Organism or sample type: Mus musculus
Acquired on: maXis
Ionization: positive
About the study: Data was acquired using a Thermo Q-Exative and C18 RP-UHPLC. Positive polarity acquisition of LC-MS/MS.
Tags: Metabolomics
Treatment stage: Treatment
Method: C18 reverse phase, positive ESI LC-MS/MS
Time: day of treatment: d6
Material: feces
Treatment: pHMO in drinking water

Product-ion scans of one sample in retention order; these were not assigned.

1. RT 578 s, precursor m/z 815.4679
Mass | abundance
---: | ---:
115.0617 | 8
117.0789 | 12
157.1030 | 9
175.1127 | 8
186.1042 | 11
215.1219 | 12
233.1478 | 9
331.1725 | 9
389.2065 | 19
447.2411 | 24
448.2420 | 8
503.2619 | 6
505.2766 | 22
506.2776 | 6
563.3169 | 27
564.3165 | 8
621.3466 | 17
622.3491 | 9
679.3844 | 19
680.3857 | 9
737.4218 | 17
761.0650 | 7
770.7547 | 9
771.0823 | 13
771.4245 | 11
771.7714 | 8
796.4600 | 6
815.4688 | 1000

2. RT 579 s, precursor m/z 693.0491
Mass | abundance
---: | ---:
115.0617 | 20
117.0771 | 15
133.0729 | 15
157.1060 | 14
175.1125 | 17
177.0951 | 12
233.1497 | 18
361.1761 | 13
389.2039 | 28
402.2149 | 16
407.1730 | 13
439.2373 | 16
446.7331 | 18
447.2397 | 19
533.2776 | 15
537.2656 | 12
563.3095 | 16
621.3483 | 15
639.3314 | 14
653.3364 | 12
679.3793 | 12
681.3655 | 20
690.3854 | 18
691.0220 | 12
691.3795 | 13
693.0490 | 1000

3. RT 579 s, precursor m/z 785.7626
Mass | abundance
---: | ---:
117.0782 | 32
133.0741 | 22
175.1120 | 18
177.0951 | 21
191.1067 | 23
361.1755 | 21
375.1752 | 20
381.1786 | 18
405.2135 | 25
410.2086 | 20
424.2256 | 18
432.2305 | 21
461.2352 | 25
462.2249 | 32
585.3107 | 21
634.3389 | 18
693.0342 | 18
731.7224 | 29
732.0526 | 21
736.7256 | 29
737.0687 | 25
737.4128 | 38
737.7404 | 19
738.0843 | 18
738.7194 | 25
767.4255 | 31
784.0862 | 18
785.7626 | 1000

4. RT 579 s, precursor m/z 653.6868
Mass | abundance
---: | ---:
115.0626 | 40
117.0783 | 34
144.0584 | 34
166.0687 | 33
233.1469 | 32
289.0935 | 36
313.1627 | 36
347.1269 | 33
363.1598 | 30
373.1704 | 37
388.1842 | 40
389.2034 | 41
405.1954 | 30
409.2199 | 30
447.2395 | 48
504.2617 | 30
505.2764 | 50
506.2741 | 36
561.2814 | 35
563.3073 | 33
599.9973 | 31
621.3504 | 43
629.3515 | 69
629.6862 | 55
634.0270 | 42
634.3467 | 74
634.6871 | 50
653.6884 | 1000

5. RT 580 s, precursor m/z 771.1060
Mass | abundance
---: | ---:
87.0371 | 22
99.0708 | 20
115.0659 | 22
117.0812 | 28
157.1065 | 22
175.1190 | 28
177.0965 | 24
405.2118 | 19
433.2215 | 20
446.2405 | 20
483.2685 | 20
505.2692 | 18
537.2845 | 25
541.2956 | 18
547.2900 | 20
553.2638 | 17
716.7490 | 19
717.0661 | 25
722.4095 | 31
723.4142 | 17
724.3979 | 20
727.3817 | 17
739.4198 | 18
742.3978 | 20
766.0249 | 18
768.4282 | 24
769.3931 | 25
771.1054 | 1000

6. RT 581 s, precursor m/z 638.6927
Mass | abundance
---: | ---:
175.1169 | 25
210.0961 | 30
233.1601 | 37
337.1666 | 27
363.1726 | 35
389.2133 | 38
431.2311 | 25
438.2350 | 41
446.2327 | 34
447.2504 | 53
448.2253 | 30
504.2797 | 35
505.2823 | 34
528.7712 | 26
535.2657 | 33
614.6852 | 62
615.0251 | 37
615.3524 | 35
619.6952 | 40
621.3620 | 28
636.3615 | 28
636.8751 | 33
637.1299 | 35
638.6924 | 1000

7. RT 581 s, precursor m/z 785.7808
Mass | abundance
---: | ---:
89.0518 | 28
99.0709 | 28
157.1099 | 37
166.0776 | 26
175.1185 | 30
177.0976 | 37
188.0862 | 26
397.6974 | 28
405.2101 | 31
449.2317 | 26
460.2412 | 29
468.7622 | 27
477.2598 | 35
505.2910 | 26
549.2819 | 29
555.8000 | 32
651.3694 | 28
665.3792 | 27
707.7391 | 28
726.4144 | 26
731.4140 | 36
739.0663 | 34
741.4221 | 61
741.7599 | 78
742.0984 | 27
756.0954 | 40
784.2177 | 29
785.7804 | 1000

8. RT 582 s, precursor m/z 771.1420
Mass | abundance
---: | ---:
89.0574 | 16
99.0758 | 36
117.0835 | 16
133.0827 | 38
147.0575 | 15
157.1149 | 16
166.0839 | 17
221.1297 | 16
375.2156 | 17
438.2614 | 17
455.2438 | 23
469.2739 | 18
477.2785 | 19
579.3408 | 16
637.3795 | 15
679.4373 | 21
712.7766 | 15
717.1010 | 22
717.4310 | 18
722.4457 | 20
722.7755 | 15
724.4328 | 26
726.7929 | 27
727.1115 | 17
733.9459 | 18
757.4453 | 18
769.4694 | 17
771.1425 | 1000

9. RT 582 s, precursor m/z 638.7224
Mass | abundance
---: | ---:
99.0766 | 54
115.0740 | 56
117.0871 | 86
133.0827 | 44
157.1145 | 50
177.1054 | 46
186.1210 | 47
322.1951 | 43
375.2011 | 45
389.2325 | 58
395.2277 | 74
409.2443 | 47
419.2374 | 66
424.7589 | 57
433.2221 | 52
439.7651 | 44
445.2585 | 47
453.7778 | 46
477.2835 | 62
483.2776 | 64
505.3136 | 50
563.3433 | 54
597.3254 | 46
615.0513 | 56
615.3824 | 46
619.3830 | 54
621.3831 | 63
638.7230 | 1000

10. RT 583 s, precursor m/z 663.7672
Mass | abundance
---: | ---:
99.0781 | 12
117.0896 | 24
175.1313 | 20
177.1101 | 17
233.1696 | 16
303.1724 | 12
313.1965 | 17
347.2006 | 13
361.2084 | 13
374.2220 | 15
389.2448 | 36
403.7487 | 12
419.2541 | 17
431.2600 | 14
468.7865 | 12
490.3028 | 14
491.3097 | 15
505.3260 | 19
548.3416 | 12
594.3736 | 13
607.3845 | 16
615.0652 | 12
622.4047 | 12
637.4030 | 13
651.4117 | 13
660.9108 | 12
661.0898 | 16
663.7664 | 1000

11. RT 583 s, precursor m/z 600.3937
Mass | abundance
---: | ---:
108.0848 | 17
117.0927 | 16
144.0747 | 16
175.1325 | 18
205.1393 | 13
233.1698 | 17
331.2013 | 14
351.2121 | 13
361.2173 | 11
375.2256 | 12
380.7473 | 13
389.2437 | 12
395.2502 | 16
409.2631 | 12
424.2629 | 23
433.2702 | 12
438.2856 | 12
447.2866 | 30
461.7741 | 13
467.2834 | 15
482.3025 | 15
505.3319 | 21
511.8232 | 11
549.3496 | 15
563.3726 | 16
585.3799 | 12
598.4744 | 12
600.3919 | 1000

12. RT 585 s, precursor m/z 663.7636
Mass | abundance
---: | ---:
87.0436 | 10
115.0725 | 12
117.0889 | 22
133.0829 | 11
151.0806 | 17
175.1319 | 21
313.1915 | 11
317.1892 | 10
319.1667 | 13
351.2163 | 14
374.2229 | 10
377.2071 | 15
389.2435 | 18
409.2621 | 13
432.2607 | 17
435.2518 | 16
438.2773 | 14
447.2831 | 20
461.2814 | 15
487.3124 | 11
490.3023 | 11
490.8032 | 15
491.3060 | 10
505.3226 | 17
563.3627 | 10
621.4063 | 20
663.7632 | 1000
